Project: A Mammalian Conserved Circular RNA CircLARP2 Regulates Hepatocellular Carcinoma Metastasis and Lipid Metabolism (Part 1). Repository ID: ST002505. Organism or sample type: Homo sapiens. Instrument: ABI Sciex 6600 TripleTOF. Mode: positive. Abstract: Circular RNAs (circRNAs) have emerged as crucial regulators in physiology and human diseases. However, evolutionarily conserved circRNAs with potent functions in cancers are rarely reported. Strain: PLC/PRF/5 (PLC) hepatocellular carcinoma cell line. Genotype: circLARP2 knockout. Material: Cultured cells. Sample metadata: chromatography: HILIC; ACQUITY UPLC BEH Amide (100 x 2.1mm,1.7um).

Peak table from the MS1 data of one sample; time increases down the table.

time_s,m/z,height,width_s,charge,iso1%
549,221.149,2.2e3,2,-,-
551,263.051,6.3e3,25,-,-
551,222.031,2.6e3,3,-,-
551,296.115,4.1e3,6,1,13
552,170.056,2.2e3,7,-,-
552,203.150,5.2e3,12,-,-
552,258.106,2.8e3,3,-,-
552,343.646,3.6e3,5,-,-
552,264.047,3.0e3,11,-,-
553,241.029,2.9e3,2,-,-
553,158.090,2.6e3,7,1,16
554,428.034,2.3e3,4,-,-
554,284.032,2.1e3,8,-,-
554,389.120,3.2e3,10,-,-
554,118.084,2.4e3,2,-,-
554,338.341,2.4e3,3,1,35
554,171.150,2.5e3,4,-,-
554,249.053,3.5e3,20,-,-
554,438.235,2.2e3,5,-,-
555,389.125,3.7e3,3,-,-
555,326.012,3.3e3,22,-,-
555,189.134,2.6e3,10,-,-
555,298.186,6.1e3,27,1,18
556,222.028,3.1e3,28,-,-
556,264.049,2.9e3,2,1,14
556,401.145,6.0e3,5,-,-
556,116.070,4.1e3,29,-,-
556,258.111,2.7e3,5,-,-
556,186.075,5.5e3,3,-,-
556,338.338,2.9e3,6,-,-
556,343.645,2.7e3,18,-,-
557,437.906,2.4e3,7,-,-
558,263.054,5.0e3,3,-,-
558,296.117,3.4e3,2,-,-
558,192.033,2.2e3,2,-,-
558,203.149,4.4e3,19,-,-
558,158.092,2.6e3,3,-,-
558,111.054,2.1e3,14,-,-
559,157.060,4.5e3,24,-,-
559,74.096,3.9e3,37,-,-
